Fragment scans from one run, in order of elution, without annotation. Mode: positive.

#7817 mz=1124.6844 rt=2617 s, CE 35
1065.6672 / 100; 1066.6316 / 89; 1105.6562 / 23; 1106.6396 / 22; 994.5790 / 7; 995.7028 / 6; 1095.6401 / 4; 1038.6666 / 4; 1037.6455 / 4; 1096.5994 / 3; 863.4358 / 2

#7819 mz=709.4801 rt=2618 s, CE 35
597.4716 / 100; 691.3340 / 2

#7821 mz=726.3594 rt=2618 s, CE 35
613.5178 / 100; 627.4023 / 34; 614.4627 / 23; 315.0903 / 17; 628.6274 / 16; 709.9348 / 12; 680.4434 / 8; 406.5008 / 8; 545.3947 / 8; 645.4532 / 7; 596.6675 / 7; 696.5084 / 7; 708.4252 / 7; 657.8159 / 7; 312.0621 / 7; 483.2181 / 6; 583.3120 / 6; 698.6479 / 6; 396.0601 / 6; 600.0381 / 5; 411.4146 / 5; 609.2791 / 5

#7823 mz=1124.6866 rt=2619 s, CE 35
1066.6353 / 100; 1065.6428 / 73; 1106.6284 / 22; 1105.6403 / 17; 995.6718 / 7; 994.5513 / 6; 1096.6154 / 3; 1038.6055 / 3; 1095.6624 / 2; 1037.5907 / 2; 863.5039 / 2

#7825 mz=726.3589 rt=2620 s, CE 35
613.5231 / 100; 628.4368 / 47; 627.5965 / 44; 708.3467 / 40; 609.3023 / 31; 612.5241 / 25; 614.5476 / 17; 707.3109 / 14; 371.2471 / 13; 241.1570 / 11; 414.2536 / 10; 631.7468 / 9; 652.9885 / 9; 445.3363 / 8; 507.5975 / 8; 469.4647 / 8; 333.1845 / 8; 596.7078 / 7; 597.6487 / 7; 375.3994 / 7; 318.3566 / 7; 595.9075 / 7

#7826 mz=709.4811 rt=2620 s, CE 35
597.4944 / 100; 596.8441 / 8; 691.5037 / 4; 611.4398 / 4; 579.4490 / 3

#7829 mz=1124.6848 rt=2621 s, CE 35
1066.6211 / 100; 1065.6190 / 65; 1106.6143 / 24; 1105.6250 / 14; 995.6206 / 6; 994.5667 / 6; 1096.6106 / 4; 1038.6648 / 3; 1037.8650 / 3; 1095.5905 / 2; 863.5349 / 2; 1067.6915 / 2

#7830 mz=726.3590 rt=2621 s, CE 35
613.5229 / 100; 627.3074 / 61; 614.4913 / 37; 628.4623 / 29; 609.3641 / 16; 451.3643 / 13; 333.2972 / 13; 673.3031 / 13; 631.8469 / 13; 396.7864 / 12; 597.4982 / 11; 611.4026 / 11; 429.3254 / 11; 693.7462 / 10; 708.2249 / 10; 534.5132 / 9; 384.2538 / 8; 473.4946 / 8; 468.1848 / 7; 596.4179 / 7; 707.3683 / 7; 524.2917 / 7

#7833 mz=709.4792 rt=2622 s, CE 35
597.6055 / 100; 596.8199 / 15; 579.2733 / 2; 595.4833 / 2

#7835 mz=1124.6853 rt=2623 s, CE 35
1066.6111 / 100; 1065.6165 / 59; 1106.6356 / 24; 1105.6335 / 14; 995.6322 / 7; 994.6393 / 5; 1096.7372 / 4; 1038.7314 / 4; 1095.7079 / 3

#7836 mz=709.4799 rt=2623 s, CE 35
597.4683 / 100; 691.2892 / 3; 611.4100 / 2

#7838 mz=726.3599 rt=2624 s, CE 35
627.3967 / 100; 613.4182 / 86; 708.3843 / 44; 614.3289 / 26; 609.5474 / 24; 489.4441 / 17; 469.0587 / 10; 596.7662 / 10; 539.7197 / 9; 252.2438 / 8; 244.0522 / 8; 392.8084 / 8; 331.4074 / 8; 272.8218 / 8; 600.0208 / 7; 333.3171 / 7; 622.3939 / 7; 591.1552 / 7; 689.9902 / 7; 657.7591 / 7; 694.3571 / 6; 597.4079 / 6

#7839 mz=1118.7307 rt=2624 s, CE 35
1091.9229 / 100; 962.4155 / 98; 1021.7073 / 70; 877.5916 / 66; 1061.5615 / 58; 433.4942 / 55; 999.6871 / 53; 779.7054 / 42; 930.2532 / 41; 948.7407 / 39; 827.1055 / 36; 608.7265 / 35; 990.7584 / 31; 1090.9375 / 28; 1054.5654 / 27; 588.4935 / 26; 833.8740 / 25; 727.2279 / 23; 843.9879 / 13; 654.5154 / 10

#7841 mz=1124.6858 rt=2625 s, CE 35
1066.6522 / 100; 1065.6593 / 50; 1106.6821 / 21; 1105.8014 / 15; 995.6311 / 7; 994.5857 / 4; 1096.6902 / 3; 1038.6163 / 3; 1037.6272 / 2

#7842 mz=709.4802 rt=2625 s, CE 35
597.4178 / 100; 596.3014 / 10; 611.4316 / 4; 691.3422 / 3

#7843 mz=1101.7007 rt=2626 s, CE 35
665.1994 / 100; 647.3191 / 30; 1083.6746 / 22; 1043.4591 / 20; 485.2208 / 18; 607.3291 / 10; 891.4438 / 9; 486.2407 / 6; 339.2702 / 6; 504.1247 / 5; 892.5304 / 5; 970.3795 / 4; 875.3668 / 4; 514.3258 / 4; 1073.6804 / 3; 632.3505 / 3; 778.3773 / 2; 988.2025 / 2

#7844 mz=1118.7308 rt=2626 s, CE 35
735.2101 / 100; 895.7142 / 74; 1091.7981 / 73; 1008.4517 / 62; 799.3079 / 51; 345.2208 / 42; 586.3057 / 34; 936.5676 / 27; 1060.8770 / 25; 558.5039 / 24; 912.8223 / 23; 610.3618 / 15; 776.3022 / 12; 914.6165 / 10; 634.4647 / 9

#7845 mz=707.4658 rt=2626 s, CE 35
595.5282 / 100; 613.5793 / 7; 609.3052 / 6; 539.5318 / 3; 689.4562 / 3; 577.5030 / 3; 521.4245 / 3

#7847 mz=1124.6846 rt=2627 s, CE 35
1066.6089 / 100; 1065.6106 / 78; 1106.6511 / 23; 1105.6589 / 18; 995.6791 / 6; 994.5740 / 6; 1038.5581 / 5; 1037.5474 / 4; 1096.5669 / 3; 1095.5974 / 2; 864.5712 / 2; 863.5553 / 2

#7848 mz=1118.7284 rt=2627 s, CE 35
826.7902 / 100; 416.4151 / 70; 739.3823 / 59; 1008.5898 / 58; 815.4119 / 57; 836.3679 / 47; 994.5764 / 45; 962.9386 / 42; 1038.9370 / 40; 956.6697 / 36; 902.2854 / 35; 596.6892 / 32; 465.1804 / 27; 862.9709 / 26; 1091.8965 / 25; 894.3572 / 21; 1091.2324 / 18; 895.5818 / 18; 920.5272 / 17; 763.2740 / 17; 1074.6686 / 16; 948.4894 / 15

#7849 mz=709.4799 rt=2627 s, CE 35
597.5013 / 100; 691.3422 / 4; 611.1581 / 2; 541.6588 / 2

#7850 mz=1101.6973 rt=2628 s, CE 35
665.2627 / 100; 1083.5591 / 31; 647.2915 / 31; 485.2982 / 21; 1043.3477 / 19; 892.3130 / 9; 607.4247 / 8; 486.1986 / 7; 339.2754 / 6; 891.2993 / 5; 988.4844 / 5; 970.4406 / 4; 504.3169 / 3; 391.3259 / 3; 372.2080 / 3; 598.2765 / 2; 514.2726 / 2; 873.3905 / 2; 834.3497 / 2

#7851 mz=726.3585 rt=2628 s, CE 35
613.4305 / 100; 627.1022 / 51; 596.5939 / 33; 595.7094 / 28; 708.5887 / 28; 614.5215 / 25; 628.5317 / 24; 627.7120 / 23; 707.8182 / 21; 609.2778 / 16; 556.8893 / 12; 669.3315 / 10; 513.0630 / 9; 315.0717 / 9; 477.5361 / 8; 244.2578 / 8; 679.7639 / 8; 620.5781 / 8; 486.1627 / 7; 529.3426 / 6; 372.4063 / 6; 680.4875 / 6

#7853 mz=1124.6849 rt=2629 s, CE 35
1065.6814 / 100; 1066.6360 / 99; 1106.6586 / 27; 1105.6489 / 21; 994.5635 / 7; 995.5651 / 7; 1096.7163 / 4; 1038.7153 / 3; 1037.5938 / 3; 1095.6343 / 3; 863.3375 / 2

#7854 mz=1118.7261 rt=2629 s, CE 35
1091.5411 / 100; 608.5834 / 68; 734.5941 / 59; 1044.1549 / 47; 1007.6163 / 44; 501.3193 / 40; 524.3737 / 35; 550.6948 / 34; 962.7881 / 34; 699.0120 / 30; 960.7462 / 29; 690.6281 / 29; 910.3533 / 27; 909.6323 / 24; 647.4135 / 23; 1082.4786 / 21; 964.4208 / 16; 523.1684 / 15; 765.6121 / 12; 1000.8575 / 9; 833.4945 / 9

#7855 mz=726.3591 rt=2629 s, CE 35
613.3414 / 100; 627.3697 / 91; 614.4073 / 45; 628.3781 / 31; 708.6577 / 22; 371.3808 / 18; 597.3397 / 17; 707.3480 / 17; 526.1804 / 15; 596.4520 / 15; 609.1769 / 13; 513.5705 / 10; 333.1718 / 9; 316.2936 / 9; 251.1938 / 9; 279.2442 / 7; 694.2549 / 7; 625.3417 / 7; 568.2134 / 6; 473.5192 / 6; 444.9749 / 6; 280.1192 / 5

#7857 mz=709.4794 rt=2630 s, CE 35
597.4675 / 100; 691.3856 / 5; 611.6812 / 4; 473.4814 / 2

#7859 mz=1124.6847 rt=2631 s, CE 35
1066.6395 / 100; 1065.6666 / 75; 1106.6644 / 25; 1105.6915 / 15; 995.5696 / 7; 994.6077 / 7; 1038.6575 / 4; 1096.6648 / 4; 1037.6741 / 3; 863.5604 / 2; 1095.6438 / 2; 864.5762 / 2

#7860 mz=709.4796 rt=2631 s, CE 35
597.5037 / 100; 596.4072 / 11; 691.4305 / 4; 611.3513 / 2; 598.1359 / 2

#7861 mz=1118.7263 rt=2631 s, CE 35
916.6259 / 100; 963.0288 / 96; 877.6810 / 80; 1090.6685 / 73; 944.6334 / 67; 911.7571 / 64; 773.3960 / 54; 1091.9194 / 53; 763.4944 / 30; 1091.2754 / 27; 558.5105 / 24; 900.2849 / 24; 1089.3154 / 24; 768.7606 / 19; 803.4663 / 18

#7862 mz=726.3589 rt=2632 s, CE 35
627.5402 / 100; 613.5200 / 90; 596.4933 / 38; 708.3013 / 26; 333.2162 / 23; 614.4784 / 13; 609.2501 / 12; 331.0582 / 10; 469.2512 / 10; 564.9244 / 10; 329.0049 / 10; 382.6752 / 9; 527.6224 / 9; 628.6251 / 9; 264.0385 / 9; 707.4371 / 8; 315.3869 / 7; 256.8762 / 7; 281.3407 / 6; 463.3614 / 5; 483.5232 / 5; 268.2021 / 4

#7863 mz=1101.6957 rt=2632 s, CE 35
665.3608 / 100; 647.2733 / 35; 1083.6138 / 33; 1043.4458 / 19; 485.2125 / 19; 891.3201 / 9; 892.3856 / 9; 664.7284 / 8; 970.4000 / 7; 486.3480 / 7; 607.1875 / 7; 339.1013 / 6; 504.3352 / 5; 1073.5099 / 4; 514.3814 / 4; 988.4780 / 4; 632.2915 / 4; 598.3680 / 3; 372.2165 / 3; 391.2799 / 3; 357.1896 / 2; 745.4004 / 2

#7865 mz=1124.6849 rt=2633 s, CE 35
1066.6025 / 100; 1065.6050 / 84; 1106.6062 / 22; 1105.5941 / 20; 995.6013 / 7; 994.5518 / 6; 1038.6052 / 4; 1095.6113 / 3; 863.5361 / 3; 1037.6409 / 3; 1096.7511 / 3; 1067.4155 / 2

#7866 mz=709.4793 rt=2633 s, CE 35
597.4497 / 100; 611.4462 / 3; 691.3294 / 3; 523.6243 / 2

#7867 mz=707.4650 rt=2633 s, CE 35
595.4809 / 100; 613.5421 / 7; 609.4197 / 7; 577.4782 / 3; 689.3326 / 2; 559.6733 / 2

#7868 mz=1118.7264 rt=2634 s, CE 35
1091.2883 / 100; 672.6736 / 69; 1075.8325 / 62; 895.4360 / 37; 524.3357 / 36; 989.6030 / 35; 992.2057 / 35; 1000.6284 / 35; 760.4615 / 28; 1008.7754 / 28; 654.4541 / 26; 375.2832 / 25; 902.8412 / 23; 939.1670 / 23; 1100.5339 / 20; 794.6830 / 18; 765.7847 / 17; 789.5177 / 14; 975.7932 / 14; 958.7457 / 14; 792.5497 / 13; 976.4529 / 11

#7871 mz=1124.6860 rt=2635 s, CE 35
1066.6201 / 100; 1065.6755 / 90; 1106.6284 / 25; 1105.6157 / 22; 995.6943 / 7; 994.5917 / 7; 1038.7175 / 4; 1096.6538 / 3; 1037.6522 / 3; 1095.6191 / 3; 863.5776 / 3

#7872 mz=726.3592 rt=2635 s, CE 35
613.2177 / 100; 708.3058 / 95; 627.4581 / 91; 707.4623 / 78; 597.3024 / 37; 612.2647 / 32; 609.6152 / 28; 628.5074 / 26; 341.1711 / 25; 614.0450 / 25; 319.2202 / 19; 292.2982 / 17; 585.7827 / 16; 463.4790 / 15; 693.3655 / 15; 540.3772 / 15; 626.6965 / 14; 370.8673 / 14; 614.7700 / 12; 570.0714 / 12; 631.3916 / 12; 596.5706 / 10

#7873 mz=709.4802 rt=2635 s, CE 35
597.5716 / 100; 596.5408 / 9; 691.4524 / 4; 611.7142 / 2

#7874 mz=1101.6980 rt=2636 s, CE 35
665.2894 / 100; 647.3955 / 31; 1083.6755 / 28; 485.3198 / 22; 1043.5471 / 18; 892.4237 / 8; 607.3069 / 8; 891.3529 / 8; 970.4731 / 7; 486.3058 / 7; 988.6162 / 7; 504.2693 / 6; 339.2363 / 5; 834.4221 / 4; 1073.4771 / 4; 745.2390 / 4; 514.2028 / 3; 632.2953 / 3; 357.3019 / 3; 372.2704 / 3; 391.2617 / 2; 619.4025 / 2

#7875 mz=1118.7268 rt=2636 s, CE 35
1091.7391 / 100; 1060.7361 / 77; 529.5202 / 76; 1074.7976 / 68; 930.7645 / 50; 1091.1189 / 47; 946.5909 / 45; 892.4929 / 41; 554.4626 / 39; 879.5634 / 38; 962.4620 / 36; 829.1476 / 34; 821.4698 / 34; 900.6018 / 33; 668.5615 / 32; 795.5654 / 31; 838.4886 / 25; 672.5728 / 23; 1075.8567 / 23; 1089.5377 / 22; 670.5635 / 20; 768.3617 / 19

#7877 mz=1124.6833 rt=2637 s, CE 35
1066.6555 / 100; 1065.6768 / 93; 1106.6991 / 27; 1105.7428 / 22; 994.5594 / 7; 995.5923 / 6; 1096.7039 / 5; 1038.6575 / 4; 1095.6140 / 3; 1037.5837 / 3

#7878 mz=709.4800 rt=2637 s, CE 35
597.4659 / 100; 691.2451 / 5; 611.4511 / 4; 579.5724 / 3; 561.6561 / 2

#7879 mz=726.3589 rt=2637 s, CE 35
613.3475 / 100; 627.3898 / 59; 707.7075 / 32; 690.5002 / 17; 708.7248 / 16; 628.2342 / 13; 614.5447 / 11; 513.9344 / 9; 332.2368 / 9; 203.1981 / 8; 385.9050 / 8; 595.9272 / 8; 645.6157 / 8; 623.1208 / 7; 315.3381 / 7; 417.8642 / 7; 640.6098 / 6; 255.0357 / 6; 667.0992 / 6; 430.1373 / 5; 668.3239 / 5; 505.1901 / 4

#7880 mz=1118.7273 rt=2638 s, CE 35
861.8062 / 100; 845.9105 / 89; 1091.6783 / 64; 1100.2653 / 59; 1075.5880 / 55; 706.6635 / 47; 592.5247 / 38; 654.4603 / 34; 1090.1958 / 33; 879.6289 / 28; 877.9574 / 21; 981.6141 / 20; 876.4338 / 18; 763.1561 / 14; 1020.6400 / 14; 895.1710 / 12

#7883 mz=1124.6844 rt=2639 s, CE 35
1066.6729 / 100; 1065.7189 / 63; 1106.6123 / 27; 1105.6646 / 14; 995.5696 / 7; 994.5090 / 5; 1038.6433 / 4; 1096.6279 / 3; 1037.6289 / 3; 1095.6709 / 3; 1067.6786 / 2; 863.5403 / 2

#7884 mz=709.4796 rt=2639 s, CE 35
597.4756 / 100; 596.5213 / 10; 611.4361 / 7; 560.8608 / 4; 579.4046 / 4; 691.4747 / 2

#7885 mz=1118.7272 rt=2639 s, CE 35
987.6426 / 100; 1073.4175 / 46; 1075.5508 / 45; 960.8722 / 44; 1100.6807 / 43; 1091.3074 / 40; 959.3264 / 30; 866.5103 / 25; 961.9877 / 24; 754.4178 / 23; 879.5664 / 18

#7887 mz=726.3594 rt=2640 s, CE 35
613.3665 / 100; 627.7080 / 50; 708.2954 / 47; 333.1995 / 30; 614.3692 / 23; 334.2397 / 21; 628.6440 / 20; 709.5429 / 15; 596.3436 / 15; 707.4363 / 13; 559.4680 / 10; 459.2229 / 9; 605.2201 / 8; 353.3210 / 8; 476.5322 / 7; 207.2578 / 6; 401.4097 / 6; 488.1732 / 6; 371.2569 / 6; 582.7795 / 6; 349.0629 / 5; 587.0805 / 5

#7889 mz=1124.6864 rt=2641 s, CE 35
1066.6051 / 100; 1065.6582 / 48; 1106.6254 / 23; 1105.7430 / 12; 995.5748 / 7; 1038.6328 / 4; 1096.6212 / 4; 994.5400 / 3; 1062.7728 / 2

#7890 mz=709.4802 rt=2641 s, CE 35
597.5005 / 100; 579.5495 / 3; 691.3849 / 3; 561.5555 / 2; 611.3804 / 2

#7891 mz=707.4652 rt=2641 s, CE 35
595.4675 / 100; 613.5432 / 7; 577.5677 / 6; 609.2316 / 6; 521.5029 / 5; 539.4332 / 4; 689.1384 / 2; 503.3170 / 2

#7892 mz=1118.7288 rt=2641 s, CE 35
1091.6205 / 100; 946.2135 / 63; 918.7671 / 46; 900.6005 / 43; 971.4968 / 22; 1099.5457 / 20; 507.9210 / 19; 1004.2389 / 19; 722.7111 / 18; 880.8138 / 10; 361.3583 / 10; 990.7864 / 8; 485.3435 / 8; 914.4968 / 4

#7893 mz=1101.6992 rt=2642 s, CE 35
665.2350 / 100; 1083.5865 / 33; 647.2631 / 30; 485.3010 / 18; 1043.4773 / 17; 607.3778 / 11; 486.3298 / 7; 892.4222 / 5; 970.5576 / 5; 504.3107 / 5; 891.3665 / 4; 339.2584 / 4; 598.3632 / 3; 745.3171 / 3; 988.4640 / 3; 514.3448 / 3; 632.4366 / 3; 873.4370 / 3; 357.2753 / 3; 619.3511 / 2; 1073.6141 / 2; 391.2363 / 2

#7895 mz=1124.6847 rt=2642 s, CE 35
1066.6218 / 100; 1065.6841 / 95; 1106.5959 / 26; 1105.6248 / 19; 995.6169 / 6; 994.6477 / 6; 1096.6353 / 5; 1095.6206 / 4; 1038.6134 / 4; 898.6222 / 3; 863.4557 / 3; 1037.7321 / 2; 864.5029 / 2

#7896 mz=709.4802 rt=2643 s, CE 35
597.5945 / 100; 596.5218 / 12; 691.3817 / 9; 611.4429 / 5; 376.7575 / 2; 499.2366 / 2

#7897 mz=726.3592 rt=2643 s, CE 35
627.6401 / 100; 613.6121 / 82; 612.9634 / 42; 614.4991 / 33; 538.3152 / 26; 707.6585 / 25; 330.3108 / 18; 371.2897 / 17; 685.1275 / 17; 596.5044 / 16; 698.5563 / 16; 333.0417 / 15; 431.3221 / 15; 384.9077 / 13; 279.2072 / 12; 609.2386 / 12; 554.7683 / 11; 628.5263 / 10; 665.9507 / 10; 451.2780 / 10; 572.0172 / 9; 353.3268 / 9

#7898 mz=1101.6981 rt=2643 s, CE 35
665.2273 / 100; 1083.5305 / 31; 647.2686 / 30; 485.3062 / 20; 1043.4209 / 20; 339.1848 / 8; 607.3126 / 7; 891.4034 / 7; 892.3391 / 7; 486.3071 / 7; 970.4462 / 7; 504.3337 / 6; 988.4004 / 5; 391.2155 / 3; 632.2083 / 3; 514.1729 / 3; 745.3601 / 3; 1073.5037 / 3; 875.3611 / 3; 536.2992 / 2; 598.3232 / 2; 357.1868 / 2

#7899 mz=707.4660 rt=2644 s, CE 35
595.4797 / 100; 613.4451 / 7; 689.5082 / 7; 609.4276 / 6; 539.4582 / 3; 521.4595 / 3; 577.3821 / 3; 428.9995 / 3; 425.2878 / 2

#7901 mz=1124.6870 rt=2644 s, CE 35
1066.6301 / 100; 1065.6117 / 99; 1106.6724 / 24; 1105.6614 / 22; 994.5835 / 8; 995.6682 / 7; 1096.7185 / 4; 1038.6658 / 3; 1037.6382 / 3; 1095.5961 / 3; 863.4644 / 3; 898.5269 / 2

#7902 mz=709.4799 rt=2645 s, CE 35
597.4859 / 100; 596.7341 / 11; 611.4494 / 4; 691.4663 / 3; 579.5151 / 2

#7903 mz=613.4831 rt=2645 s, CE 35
595.4461 / 100; 521.4559 / 45; 539.3638 / 25; 503.3655 / 22; 337.2850 / 12; 529.3912 / 11; 335.2545 / 9; 543.4775 / 9; 489.3795 / 9; 557.4742 / 7; 355.2894 / 7; 577.4304 / 7; 333.2579 / 7; 448.2867 / 6; 451.3522 / 6; 515.4455 / 6; 559.5523 / 6; 475.4196 / 5; 323.2355 / 5; 369.4238 / 5; 383.2769 / 5; 517.3225 / 5

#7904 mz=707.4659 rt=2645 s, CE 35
595.5299 / 100; 613.5695 / 5; 675.5001 / 4; 521.4557 / 3; 689.4877 / 3; 609.5789 / 3

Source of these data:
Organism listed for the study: Brassica oleracea var. capitata
Instrument: LTQ-FT (Thermo Fisher Scientific)
Run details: organism: Brassica oleracea var. capitata; cultivar: Satsuki Jouou; tissue: leaf
Data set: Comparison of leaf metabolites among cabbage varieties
